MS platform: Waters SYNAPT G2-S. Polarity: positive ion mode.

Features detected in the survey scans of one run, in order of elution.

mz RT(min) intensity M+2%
182.589 12.45 4.4e2 -
182.814 12.45 4.0e2 -
182.237 12.45 3.8e2 -
115.760 12.46 9.1e2 -
115.208 12.46 5.6e2 -
114.099 12.46 4.7e2 -
182.596 12.48 6.9e2 -
114.075 12.48 5.8e2 -
114.010 12.48 5.1e2 -
115.255 12.48 5.1e2 -
114.206 12.48 4.4e2 -
115.807 12.50 7.4e2 -
182.647 12.50 6.3e2 -
182.086 12.50 3.8e2 -
115.652 12.51 4.4e2 -
115.784 12.53 7.5e2 -
115.400 12.53 4.6e2 -
180.393 12.53 4.6e2 -
180.492 12.53 4.3e2 -
115.731 12.55 7.6e2 -
114.066 12.55 6.8e2 -
115.313 12.55 6.1e2 -
114.129 12.55 5.2e2 -
848.554 12.55 5.1e2 -
182.869 12.55 3.9e2 -
114.103 12.57 6.3e2 -
115.287 12.57 5.2e2 -
182.606 12.57 5.2e2 -
114.164 12.57 4.8e2 -
182.840 12.57 3.9e2 -
115.842 12.58 8.2e2 -
115.772 12.58 6.8e2 -
182.856 12.58 4.9e2 -
115.237 12.58 4.8e2 -
180.421 12.58 4.1e2 -
182.882 12.58 3.9e2 -
115.680 12.62 1.0e3 -
182.762 12.62 8.7e2 -
182.584 12.62 8.2e2 -
115.656 12.62 7.3e2 -
115.974 12.62 4.2e2 -
114.057 12.63 6.0e2 -
114.000 12.63 5.6e2 -
115.269 12.63 4.8e2 -
182.482 12.63 4.4e2 -
182.678 12.66 5.5e2 -
180.409 12.66 5.3e2 -
182.692 12.66 4.6e2 -
116.709 12.66 4.1e2 -
182.713 12.68 7.6e2 -
115.335 12.68 7.0e2 -
115.894 12.68 4.2e2 -
115.670 12.70 1.1e3 -
115.744 12.70 6.9e2 -
115.369 12.70 5.3e2 -
180.387 12.70 4.7e2 -
182.898 12.70 4.0e2 -
161.981 12.70 3.9e2 -
115.812 12.71 9.0e2 -
114.098 12.71 7.5e2 -
115.800 12.71 6.8e2 -
182.655 12.71 5.5e2 -
114.016 12.71 4.7e2 -
182.589 12.71 3.9e2 -
182.784 12.73 8.6e2 -
182.672 12.73 7.4e2 -
115.606 12.73 6.1e2 -
115.637 12.73 5.7e2 -
182.878 12.73 4.7e2 -
180.460 12.73 4.2e2 -
182.097 12.73 4.1e2 -
115.736 12.75 9.7e2 -
115.661 12.75 9.7e2 -
115.717 12.75 8.0e2 -
180.503 12.75 6.3e2 -
115.780 12.75 6.0e2 -
115.706 12.77 7.4e2 -
118.264 12.77 6.0e2 -
114.092 12.77 5.5e2 -
113.998 12.77 4.8e2 -
115.788 12.77 4.5e2 -
114.118 12.78 6.2e2 -
115.241 12.78 5.2e2 -
115.279 12.78 4.6e2 -
182.159 12.78 4.1e2 -
115.304 12.78 3.8e2 -
115.878 12.80 5.1e2 -
115.624 12.80 4.6e2 -
115.432 12.80 4.0e2 -
115.890 12.82 4.9e2 -
182.666 12.83 7.5e2 -
114.068 12.83 7.4e2 -
115.318 12.83 6.8e2 -
114.177 12.83 5.8e2 -
115.247 12.83 4.8e2 -
113.961 12.83 4.2e2 -
115.775 12.85 1.0e3 -
115.848 12.85 7.6e2 -
116.573 12.85 5.7e2 -
115.362 12.85 5.4e2 -
182.772 12.85 5.4e2 -
115.414 12.85 4.1e2 -
180.398 12.85 4.1e2 -
180.438 12.85 3.9e2 -
115.677 12.87 6.6e2 -
182.754 12.87 6.3e2 -
115.421 12.87 5.7e2 -
118.304 12.87 5.6e2 -
182.638 12.87 5.6e2 -
182.652 12.87 4.7e2 -
113.939 12.87 4.2e2 -
114.148 12.89 5.6e2 -
182.661 12.89 5.1e2 -
182.551 12.89 5.1e2 -
182.644 12.89 4.8e2 -
115.546 12.89 4.6e2 -
115.835 12.90 1.1e3 -
115.751 12.90 6.0e2 -
115.868 12.90 5.6e2 -
182.184 12.90 4.2e2 -
115.770 12.93 9.0e2 -
115.693 12.93 7.2e2 -
115.824 12.93 6.5e2 -
114.042 12.93 6.3e2 -
182.626 12.93 5.6e2 -
182.616 12.93 3.9e2 -
180.326 12.93 3.9e2 -
114.086 12.95 9.7e2 -
114.094 12.95 7.3e2 -
115.700 12.95 7.1e2 -
115.301 12.95 6.6e2 -
115.275 12.95 6.2e2 -
182.700 12.95 5.1e2 -
115.284 12.95 4.0e2 -
115.457 12.95 3.9e2 -
115.829 12.97 8.7e2 -
182.750 12.97 7.7e2 -
182.760 12.97 7.4e2 -
115.808 12.97 6.8e2 -
115.380 12.97 4.5e2 -
182.173 12.97 3.9e2 -
115.630 12.98 9.0e2 -
182.730 12.98 7.4e2 -
115.344 12.98 6.1e2 -
114.024 12.98 5.2e2 -
115.352 12.98 5.1e2 -
114.011 12.98 4.0e2 -
114.060 12.98 4.0e2 -
115.903 12.98 3.9e2 -
115.642 13.00 8.3e2 -
182.868 13.00 6.2e2 -
182.104 13.00 5.2e2 -
114.200 13.00 5.1e2 -
182.772 13.00 4.3e2 -
115.293 13.00 4.2e2 -
254.102 13.00 4.0e2 -
115.652 13.02 6.8e2 -
114.047 13.02 6.3e2 -
115.450 13.02 5.5e2 -
115.926 13.02 4.5e2 -
114.134 13.02 4.3e2 -
115.430 13.02 4.1e2 -
113.959 13.02 3.9e2 -
115.781 13.03 8.0e2 -
115.757 13.03 6.6e2 -
115.765 13.03 6.2e2 -
115.602 13.03 5.8e2 -
115.787 13.03 5.0e2 -
115.205 13.03 4.6e2 -
180.420 13.03 3.9e2 -
115.711 13.05 8.8e2 -
115.869 13.05 8.2e2 -
115.738 13.05 8.0e2 -
115.403 13.05 5.7e2 -
114.098 13.05 5.0e2 -
115.559 13.05 4.5e2 -
182.684 13.05 4.4e2 -
182.593 13.05 4.1e2 -
115.687 13.07 1.2e3 -
182.616 13.07 7.3e2 -
182.765 13.07 5.2e2 -
182.643 13.07 4.9e2 -
115.723 13.09 1.1e3 -
115.791 13.09 7.7e2 -
115.373 13.09 7.6e2 -
124.024 13.09 7.2e2 -
115.776 13.09 6.6e2 -
180.432 13.09 5.3e2 -
115.586 13.09 5.2e2 -
115.313 13.09 5.0e2 -
114.029 13.09 5.0e2 -
182.781 13.09 4.2e2 -
182.142 13.09 4.0e2 -
182.812 13.09 4.0e2 -
114.173 13.09 4.0e2 -
182.709 13.10 6.8e2 -
115.760 13.10 6.4e2 -
114.014 13.10 5.9e2 -
115.986 13.10 5.1e2 -
114.064 13.10 4.7e2 -
115.718 13.12 8.0e2 -
182.680 13.12 5.5e2 -
115.662 13.12 5.2e2 -
182.700 13.12 4.9e2 -
114.034 13.12 4.3e2 -
115.658 13.14 8.9e2 -
115.364 13.14 6.8e2 -
115.804 13.14 5.9e2 -
115.873 13.14 5.2e2 -
180.358 13.14 5.0e2 -
182.091 13.14 4.9e2 -
182.155 13.14 4.8e2 -
115.860 13.14 3.9e2 -
115.611 13.14 3.9e2 -
115.326 13.15 6.8e2 -
115.696 13.15 6.2e2 -
115.389 13.15 5.4e2 -
115.222 13.15 4.0e2 -
114.003 13.15 3.8e2 -
115.813 13.17 1.1e3 -
180.425 13.17 6.0e2 -
114.114 13.17 5.0e2 -
180.505 13.17 4.8e2 -
115.296 13.17 4.6e2 -
115.921 13.17 4.1e2 -
182.118 13.17 4.1e2 -
114.074 13.20 5.2e2 -
182.672 13.22 8.1e2 -
115.844 13.22 5.8e2 -
182.756 13.22 4.7e2 -
115.241 13.22 4.3e2 -
182.727 13.23 6.0e2 -
180.480 13.25 4.6e2 -
182.824 13.27 4.5e2 -
279.091 13.27 4.2e2 -
182.737 13.27 4.0e2 -
115.739 13.29 7.3e2 -
182.696 13.29 6.5e2 -
114.040 13.29 4.1e2 -
115.734 13.30 6.4e2 -
182.802 13.30 5.4e2 -
115.705 13.30 5.3e2 -
114.093 13.30 4.8e2 -
114.150 13.30 4.8e2 -
115.701 13.30 4.2e2 -
115.512 13.30 4.1e2 -
182.788 13.32 5.0e2 -
182.538 13.32 4.4e2 -
180.495 13.32 4.1e2 -
182.655 13.32 4.0e2 -
114.086 13.35 5.6e2 -
118.220 13.35 4.5e2 -
115.296 13.37 4.4e2 -
115.795 13.39 8.9e2 -
182.743 13.41 5.9e2 -
115.352 13.41 5.9e2 -
115.665 13.42 5.5e2 -
115.809 13.42 5.1e2 -
115.814 13.44 6.7e2 -
182.678 13.47 5.0e2 -
115.760 13.47 4.8e2 -
115.380 13.47 4.7e2 -
115.654 13.47 4.7e2 -
182.603 13.47 4.0e2 -
115.910 13.47 3.9e2 -
115.823 13.49 8.7e2 -
115.687 13.49 7.0e2 -
115.771 13.49 4.6e2 -
182.201 13.49 4.2e2 -
182.143 13.49 3.8e2 -
115.801 13.50 5.3e2 -
182.670 13.50 4.9e2 -
758.216 13.50 4.3e2 -
182.699 13.50 3.9e2 -
182.711 13.52 5.4e2 -
115.611 13.52 5.2e2 -
182.658 13.52 4.6e2 -
182.619 13.52 4.6e2 -
115.372 13.52 4.5e2 -
114.049 13.52 4.0e2 -
115.646 13.52 3.8e2 -
114.017 13.54 4.7e2 -
182.592 13.54 4.7e2 -
115.795 13.55 6.4e2 -
115.705 13.55 5.5e2 -
115.411 13.55 4.3e2 -
120.571 13.55 4.0e2 -
114.076 13.57 4.7e2 -
254.102 13.57 4.1e2 -
182.622 13.59 5.4e2 -
182.723 13.59 5.2e2 -
114.104 13.59 5.2e2 -
118.380 13.59 5.0e2 -
182.650 13.59 4.5e2 -
115.317 13.59 4.3e2 -
115.336 13.61 6.4e2 -
115.745 13.61 5.9e2 -
115.633 13.61 5.8e2 -
115.768 13.61 5.2e2 -
115.674 13.61 5.2e2 -
182.597 13.61 4.7e2 -
115.683 13.62 8.0e2 -
115.727 13.62 6.0e2 -
115.890 13.62 5.6e2 -
115.846 13.62 5.5e2 -
115.601 13.62 5.4e2 -
115.852 13.62 4.9e2 -
182.580 13.62 4.9e2 -
114.129 13.62 4.8e2 -
124.026 13.62 4.8e2 -
115.291 13.62 4.0e2 -
115.751 13.64 4.4e2 -
114.069 13.64 4.0e2 -
115.862 13.67 5.9e2 -
182.657 13.67 4.4e2 -
115.880 13.67 4.1e2 -
182.732 13.69 4.4e2 -
182.664 13.74 4.7e2 -
115.802 13.75 5.2e2 -
313.139 13.79 4.9e2 -
283.128 13.82 7.9e2 -
381.146 13.82 6.3e2 -
686.193 13.82 3.9e2 -
254.102 13.84 9.3e2 -
126.055 13.84 8.6e2 -
236.149 13.84 5.7e2 -
117.102 13.87 7.0e2 -
759.218 13.89 1.3e3 -
834.231 13.94 1.2e3 -
758.219 13.96 1.5e3 -
760.217 13.96 9.8e2 -
515.534 13.96 5.9e2 -
686.202 13.96 5.3e2 -
832.237 14.01 1.6e3 -
833.238 14.01 1.5e3 -
834.239 14.02 1.3e3 28
458.470 14.02 6.5e2 -
486.501 14.04 8.3e2 -
156.065 14.04 5.9e2 -
759.220 14.06 8.4e2 -
514.533 14.07 2.2e3 12
156.067 14.09 4.3e2 -
172.152 14.16 6.4e2 -
833.246 14.18 4.7e2 -
138.055 14.18 4.2e2 -
759.225 14.38 7.3e2 -
687.199 14.54 5.9e2 -
710.203 14.65 3.8e2 -
685.200 14.66 1.2e3 -
550.626 14.68 1.2e3 -
684.199 14.81 1.7e3 -
362.370 14.85 3.9e2 -
612.179 14.95 4.9e2 -
685.194 15.00 1.1e3 -
279.092 15.00 7.2e2 -
189.179 15.05 4.6e2 -
536.163 15.08 4.8e2 -
612.174 15.08 4.0e2 -
834.235 15.10 6.1e2 -
686.190 15.10 6.0e2 -
285.333 15.15 7.2e2 -
515.539 15.18 4.1e2 -
759.225 15.27 7.1e2 -
550.626 15.30 4.8e2 -
172.152 15.32 4.1e2 -
610.181 15.35 1.3e3 -
684.200 15.38 1.9e3 -
515.540 15.38 4.4e2 -
760.218 15.40 8.2e2 -
285.334 15.40 8.0e2 -
711.212 15.43 4.0e2 -
611.182 15.47 6.3e2 -
208.169 15.49 6.0e2 -
459.479 15.49 4.0e2 -
759.218 15.50 9.6e2 -
834.235 15.50 4.0e2 -
711.204 15.52 3.9e2 -
459.473 15.55 5.7e2 -
268.299 15.59 3.9e2 -
515.540 15.62 5.9e2 -
833.230 15.62 4.1e2 -
686.198 15.81 9.2e2 -
124.087 15.86 6.6e2 -
759.231 15.89 4.3e2 -
536.160 15.94 5.1e2 -
759.217 15.97 6.7e2 -
760.219 16.17 5.3e2 -
515.536 16.24 8.1e2 -
117.103 16.27 4.2e2 -
486.499 16.31 6.8e2 -
751.231 16.33 4.6e2 -
833.246 16.33 3.8e2 -
799.244 16.34 4.7e2 -
176.875 16.36 8.5e2 -
550.626 16.38 4.4e2 -
685.210 16.39 5.3e2 -
759.222 16.46 6.3e2 -
710.204 16.49 5.7e2 -
362.368 16.53 6.8e2 -
687.201 16.59 3.9e2 -
